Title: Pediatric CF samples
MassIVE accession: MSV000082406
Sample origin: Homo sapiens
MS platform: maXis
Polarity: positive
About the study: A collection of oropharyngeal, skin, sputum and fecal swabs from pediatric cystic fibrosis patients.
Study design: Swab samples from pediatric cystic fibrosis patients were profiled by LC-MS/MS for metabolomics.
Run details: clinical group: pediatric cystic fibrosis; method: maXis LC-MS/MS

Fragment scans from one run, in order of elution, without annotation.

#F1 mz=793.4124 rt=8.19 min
177.1187	4
211.1442	3
301.1094	4
337.1010	13
338.1089	5
347.3104	3
363.2095	3
365.1350	97
366.1364	13
367.1441	3
368.2622	3
369.2986	8
451.2658	100
452.2694	37
453.2313	3
477.2220	4
479.2588	4
479.2895	3
591.3168	3
594.5000	3
635.3660	3
673.3652	3
775.5409	8
775.5952	3
776.5413	6
777.5312	3
791.4498	4
791.5146	3

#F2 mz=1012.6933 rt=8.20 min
141.1651	5
143.0831	5
164.9237	6
185.1880	15
229.2183	6
397.2371	6
459.2675	5
469.2609	6
503.2623	5
530.3486	6
537.6401	6
547.3329	5
591.2728	5
597.3203	5
631.4207	5
636.3800	5
664.2009	5
707.4414	5
715.6036	7
793.0233	5
861.3678	5
995.6656	100
996.6718	31
997.6703	10
998.6713	5
1009.5987	6
1010.4555	5
1010.5997	5

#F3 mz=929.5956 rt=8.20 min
86.0996	5
133.0831	4
162.1212	5
165.0928	5
183.2044	6
252.1726	5
257.1877	5
321.2407	5
337.1072	20
355.2059	5
441.3913	6
446.3141	5
455.1580	7
460.9764	6
493.2510	4
499.3770	21
500.3800	5
506.3520	5
509.3904	5
575.2427	5
577.4046	4
578.3929	5
672.5835	4
892.6068	4
908.6127	8
909.6157	7
927.4576	23
929.5970	100

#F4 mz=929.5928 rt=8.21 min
131.0822	6
227.1731	4
296.1696	5
301.1060	4
325.2876	4
337.1047	11
378.2708	4
415.2484	5
429.2542	5
459.2241	9
465.2600	5
499.3746	9
506.7495	4
587.2744	6
591.2914	5
597.3410	4
615.4397	4
685.3876	8
785.4194	4
867.3892	4
868.4493	6
908.6213	7
909.5993	6
910.6191	6
911.6193	5
927.4598	17
927.6003	5
929.5934	100

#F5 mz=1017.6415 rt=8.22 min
91.0570	5
177.1159	7
217.1190	5
229.2092	7
272.2060	5
278.8832	6
337.1072	6
353.2308	6
366.7138	7
402.2051	5
464.1497	6
483.2507	6
541.3630	5
542.2649	8
562.6204	5
587.7902	5
613.3040	6
660.1336	7
708.4633	7
806.1728	6
833.4697	7
995.6628	5
996.6758	21
997.6700	14
1013.4458	7
1014.4962	24
1015.5178	7
1017.6450	100

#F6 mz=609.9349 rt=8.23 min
99.0794	13
117.0911	61
175.1311	77
177.1140	18
208.1136	11
233.1719	42
255.1551	12
267.1530	15
283.2592	15
291.2235	27
295.1522	12
313.1971	11
337.1010	20
365.1362	15
389.2501	19
395.3638	75
397.3495	12
407.3007	14
429.3652	15
447.2863	36
503.3223	19
505.3270	22
563.3719	19
575.8438	13
601.9056	14
607.3474	14
607.4182	21
608.3676	100

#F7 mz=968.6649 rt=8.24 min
133.0878	6
135.1468	6
141.1626	6
161.1204	6
169.0284	6
185.1916	7
217.0850	6
221.1390	6
245.1592	6
273.2421	15
335.1547	7
373.7215	7
375.0366	6
387.2338	6
429.7477	8
459.2791	11
485.2605	7
505.2125	6
543.7939	6
617.3685	11
656.3024	6
754.4043	6
768.4585	7
951.6318	100
951.7111	18
952.6391	57
953.6375	30
954.6306	8

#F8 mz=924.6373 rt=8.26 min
86.0961	2
124.9966	2
133.0886	2
141.1654	2
149.0587	4
177.1116	4
229.2179	4
265.1528	2
273.2432	6
335.2772	2
337.1022	17
353.2122	2
447.3948	2
499.3818	4
500.3850	3
503.3017	5
546.3332	2
547.3472	3
573.3380	2
616.5342	2
635.3712	2
780.0112	2
907.6177	42
908.6126	16
909.6236	8
922.0082	100
922.6424	2
923.0148	25

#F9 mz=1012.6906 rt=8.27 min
133.0856	5
141.1652	9
142.1643	5
177.1132	7
185.1951	9
221.1168	8
229.2151	16
229.2430	5
273.2408	20
377.3120	5
438.2697	5
449.3573	5
459.2666	8
466.1222	6
499.3686	5
501.2623	5
503.2953	6
547.3214	5
679.4125	7
877.5572	6
995.6610	100
995.7706	6
996.6728	60
997.6524	15
997.6733	15
997.7349	7
998.6746	7
1009.6207	13

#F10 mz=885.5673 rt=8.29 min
91.0603	5
95.0856	3
125.0960	4
133.0862	3
177.1102	6
185.1332	3
221.1387	3
374.1993	3
399.2324	5
408.7286	4
411.1432	3
411.3575	3
420.2238	4
431.7197	4
450.2376	3
454.5517	3
473.3206	3
521.3484	4
533.3700	4
537.3366	4
552.2910	5
553.3244	3
627.6207	3
732.0054	4
864.6055	6
865.5880	5
883.5460	3
885.5696	100

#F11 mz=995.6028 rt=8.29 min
133.0624	5
135.1001	4
157.1053	4
167.0333	5
300.9888	5
341.1825	5
403.2852	6
404.2811	6
405.2568	5
409.4514	6
411.3644	11
418.7547	5
420.2341	6
450.2131	5
469.2595	6
555.9380	5
556.7662	6
562.9481	4
606.7939	5
618.5734	4
628.7925	4
631.7642	5
632.3237	7
720.3228	5
735.2330	7
766.4017	5
775.5660	5
995.5948	100

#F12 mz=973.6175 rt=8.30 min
117.0896	3
139.0767	3
142.1615	3
165.0865	3
257.1076	3
257.8109	3
293.2155	3
378.1683	4
381.7146	3
383.0856	3
411.3594	5
425.1678	3
465.3763	3
496.3211	3
499.3717	4
530.3138	3
557.3359	3
579.9688	3
601.5548	3
605.4518	3
619.3253	4
717.3037	3
772.6049	3
951.6598	4
952.6514	27
953.6243	8
969.5412	4
973.6218	100

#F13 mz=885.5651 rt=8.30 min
197.1427	2
207.1247	3
221.1419	2
226.9566	4
228.1817	3
241.1606	3
267.1575	3
299.2010	4
323.0904	2
333.1847	2
367.3041	4
451.3515	2
458.3021	2
489.3486	3
519.3366	2
523.3319	3
531.6138	3
538.3149	2
578.8704	4
587.2589	4
597.2473	2
641.0977	2
646.9659	3
685.4612	3
712.8354	3
865.5977	7
883.5510	2
885.5645	100

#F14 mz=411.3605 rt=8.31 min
91.0524	22
101.0623	31
109.1001	25
135.1175	63
142.0784	28
145.1033	28
149.0965	28
153.1272	21
155.0786	27
161.0933	23
171.1195	21
175.0954	34
177.0831	29
183.1154	22
185.1298	22
187.1360	21
203.1492	25
223.1560	25
248.2059	29
261.0997	23
271.1789	23
273.0729	26
300.2483	36
315.1436	30
316.1385	24
393.3488	35
394.3483	23
411.3579	100

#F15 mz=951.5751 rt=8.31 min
94.0635	3
107.0726	3
131.0725	3
193.1217	3
216.1469	5
220.1077	3
231.1681	3
288.9338	3
296.2352	3
307.2725	4
323.2226	5
339.2402	3
365.1394	3
434.4283	3
437.1654	3
443.3009	3
463.5648	4
464.2773	4
478.1016	4
495.2665	5
499.3718	4
503.3085	3
609.3320	3
645.1343	3
655.3347	3
659.2950	3
716.9455	3
951.5765	100

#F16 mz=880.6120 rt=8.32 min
135.1028	5
169.0245	4
177.1115	12
178.1159	6
221.1389	5
229.2180	10
230.2043	6
273.2376	10
381.1801	5
449.3528	4
459.2661	8
460.2556	5
503.2977	6
535.2931	5
548.3085	5
573.3355	7
591.3535	8
644.9927	4
661.3960	5
705.3425	4
706.4528	4
723.4152	6
863.5830	100
864.5785	29
865.5986	13
877.5436	6
877.6012	5
878.5527	5

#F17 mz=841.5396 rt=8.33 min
133.0847	4
163.0935	4
175.0877	3
184.0755	7
211.1721	3
234.0805	3
283.1541	3
326.2115	4
365.1362	9
369.2871	5
404.2300	3
411.1431	3
489.3312	5
495.2520	8
496.2587	7
496.7968	3
503.3051	5
511.3779	3
631.3795	4
631.4197	4
658.5345	4
664.9923	3
665.6497	3
781.4091	4
821.5491	7
825.5760	3
839.5742	6
841.5384	100

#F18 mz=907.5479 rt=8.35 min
83.0925	2
123.1180	2
131.0724	2
171.1178	2
219.1267	2
229.2192	3
265.1657	3
268.1234	2
273.2440	3
291.1810	3
319.1076	2
325.1773	2
371.2115	3
403.2730	2
411.3630	6
447.2808	2
495.2599	4
531.1514	2
535.7369	2
537.3085	2
665.4706	2
685.5082	2
706.4413	2
789.5334	2
903.5606	3
904.5357	4
905.5688	5
907.5458	100

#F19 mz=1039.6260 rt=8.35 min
181.1670	3
184.1213	3
227.2331	4
273.2840	3
300.8994	4
339.1065	3
388.9319	3
397.2449	3
432.2276	5
491.1308	4
503.2917	4
515.7670	3
547.3539	4
549.3058	7
584.8267	4
591.4214	6
626.5803	4
630.0481	3
645.3243	3
681.5248	3
791.0103	5
798.4440	3
830.3790	3
834.4045	4
849.9083	3
941.4366	3
1037.5018	3
1039.6217	100

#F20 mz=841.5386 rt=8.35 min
103.0422	3
133.0987	6
149.0577	6
171.0649	4
249.8863	3
277.2177	3
315.1735	3
337.1156	3
365.1300	13
366.1481	4
367.1119	6
369.2991	8
370.2988	3
465.2625	3
489.3302	4
495.2557	24
496.2569	14
497.2737	6
500.3773	3
553.4277	4
613.3768	3
702.6776	3
775.4712	4
821.5632	5
838.5165	5
839.4254	3
839.5161	3
841.5378	100

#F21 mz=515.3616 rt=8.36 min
85.1008	8
89.0704	8
117.0893	7
133.0833	11
134.1316	7
158.0834	8
164.0633	12
175.0977	7
179.0656	11
183.0971	7
249.1423	7
261.1094	12
293.1670	7
301.0989	12
302.1039	9
385.1347	7
397.2711	14
415.2805	10
441.1990	7
465.3788	7
478.3862	7
497.3462	7
499.1831	12
512.3329	11
513.3128	9
513.3531	17
513.3809	18
515.3546	100

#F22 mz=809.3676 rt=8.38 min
184.0730	5
217.1885	2
235.0916	3
256.0919	2
263.1687	3
308.8637	2
337.1057	19
338.1008	6
364.2573	2
365.1314	4
394.1834	2
419.2336	2
439.1906	2
465.2822	3
465.3308	2
486.5272	2
493.2831	2
494.3212	2
495.2518	100
496.2553	20
497.2628	6
553.8340	2
556.4805	2
628.5007	3
631.3499	2
776.3428	2
806.5701	2
807.4603	2

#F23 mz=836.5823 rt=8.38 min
133.0637	7
133.0883	11
141.1624	16
169.0316	7
177.1102	11
184.0747	8
185.1879	9
229.2102	8
273.2384	16
365.1333	37
366.1365	14
371.2124	9
399.2028	7
459.2626	9
491.2282	7
495.2566	100
496.2549	32
497.2628	14
503.2935	9
523.3003	10
529.3056	7
547.3154	9
679.4026	10
819.5536	79
820.5563	21
821.5548	12
822.5676	7
834.5259	7

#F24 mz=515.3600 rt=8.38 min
126.0051	6
143.0036	6
151.0144	6
173.0683	6
175.0577	7
177.1388	6
178.1128	9
188.0902	6
195.0360	10
207.0236	9
211.0947	8
227.0210	9
239.1005	7
261.1062	16
261.1440	8
277.1299	8
315.1539	7
315.2028	7
319.1137	11
332.1858	6
379.2965	6
397.2853	13
398.2696	11
415.2777	11
437.2316	6
455.3174	8
513.3640	24
515.3571	100

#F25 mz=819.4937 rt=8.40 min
90.9765	4
149.0873	4
158.9616	5
160.1204	4
163.0765	6
171.1038	5
184.0763	3
191.1278	4
218.1236	4
265.1478	3
279.1983	5
297.1559	4
298.2723	4
328.1180	3
429.2949	3
439.2305	4
475.3374	3
479.2720	6
481.2702	3
497.2630	5
521.2725	4
624.5437	4
641.3900	3
681.4520	4
687.4334	3
815.5322	3
817.5889	5
819.4935	100

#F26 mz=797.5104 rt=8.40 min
127.0394	4
135.1155	4
147.0740	4
177.1133	3
178.1488	3
199.1322	3
246.1469	3
293.2127	5
337.1039	22
338.1145	6
370.3027	4
445.3303	4
452.2661	3
455.3182	4
483.3698	6
489.3442	4
494.3574	3
495.2473	6
497.2633	6
498.2908	4
507.2667	3
580.5178	3
654.7950	3
703.4772	3
758.5591	4
776.5367	4
794.5672	3
797.5112	100

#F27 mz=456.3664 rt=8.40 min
91.0492	36
93.0724	35
105.0699	61
119.0844	43
121.0654	100
122.1036	37
129.0710	38
133.1031	43
135.0863	37
135.1169	38
145.0995	48
147.1204	59
149.0983	71
152.9983	38
153.1242	40
159.0464	45
161.1339	91
165.0956	36
184.1258	38
202.1679	41
211.1992	43
216.1805	35
227.1790	42
271.1504	52
289.2340	43
319.2324	40
326.2795	40
421.3529	57

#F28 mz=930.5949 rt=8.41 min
143.0841	5
147.1187	5
166.0736	6
177.1124	9
178.1167	4
187.1085	8
201.1677	5
235.1723	6
311.2337	5
337.1064	12
338.0962	5
343.2486	5
367.1061	4
395.2774	5
408.2034	5
417.3014	5
471.3330	6
489.3445	6
587.3472	6
596.3283	4
597.0654	5
615.4216	8
653.9005	5
909.6278	9
910.6334	5
927.4737	9
928.4700	12
930.5926	100

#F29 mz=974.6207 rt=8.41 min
147.1709	5
199.0147	5
208.1492	5
282.2891	6
291.2181	5
304.2082	6
317.2161	5
378.8515	7
473.5722	5
473.9891	6
475.1971	5
497.2724	30
498.2635	6
500.2323	5
540.2668	6
556.7731	6
609.3090	5
627.9945	5
632.4333	7
685.4211	5
688.3199	5
792.3617	7
844.7275	7
907.5478	8
953.6487	7
963.6569	5
971.7209	5
974.6244	100

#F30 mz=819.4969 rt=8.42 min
104.0374	3
119.0875	3
149.0568	5
162.1143	3
164.9193	5
193.1262	3
209.1348	3
222.8786	3
239.1833	4
246.1900	3
249.1889	3
291.2328	5
337.1070	3
365.1336	7
366.1448	3
372.3018	3
403.0222	3
419.3027	3
423.2003	3
435.3123	3
479.2585	4
577.3728	3
615.4105	3
627.4719	3
637.5825	3
693.4031	3
817.5034	4
819.4923	100
